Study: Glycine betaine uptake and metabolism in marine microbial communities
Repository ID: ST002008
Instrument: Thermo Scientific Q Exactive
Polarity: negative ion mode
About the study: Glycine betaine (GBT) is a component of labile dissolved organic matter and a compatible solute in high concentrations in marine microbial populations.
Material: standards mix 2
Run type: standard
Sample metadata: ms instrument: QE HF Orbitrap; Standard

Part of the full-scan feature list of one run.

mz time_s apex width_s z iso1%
107.0433 612 2.9e5 15 - -
159.0666 612 2.7e5 10 - -
198.0780 612 1.6e5 9 - -
96.0079 612 1.4e5 6 - -
173.0456 612 9.8e4 5 - -
507.1930 613 2.8e5 6 - -
316.0888 614 3.9e5 13 - -
203.0557 614 1.5e5 9 - -
93.0081 614 1.2e5 10 - -
138.0662 614 1.1e5 5 - -
275.0752 615 2.9e5 15 - -
273.9885 615 2.8e5 14 - -
322.1145 616 4.6e5 17 - -
135.9442 616 1.2e5 14 - -
60.9825 616 8.4e5 7 - -
423.1624 616 2.7e5 18 - -
304.1040 617 5.4e5 19 - -
202.0719 617 2.7e5 20 - -
61.0360 618 2.9e5 16 - -
493.2156 618 2.4e5 6 - -
263.0968 618 1.8e5 18 - -
121.0284 619 6.6e5 31 - -
61.0096 620 1.6e5 21 - -
220.0825 620 1.2e5 18 - -
96.9686 620 1.0e5 23 - -
188.0640 621 3.4e5 19 - -
60.9566 622 2.7e5 19 - -
663.2852 622 2.6e5 10 - -
61.0174 623 7.5e5 6 - -
65.0133 623 3.7e5 4 - -
145.0510 624 5.7e5 11 - -
114.9351 624 2.3e5 23 - -
61.9981 624 2.0e5 6 - -
74.0234 624 1.8e5 29 - -
210.0782 624 1.4e5 8 - -
60.9742 624 1.3e5 14 - -
173.0824 624 1.1e5 6 - -
619.2205 625 2.5e5 7 - -
199.1699 625 1.4e5 17 - -
197.0548 625 1.4e5 17 - -
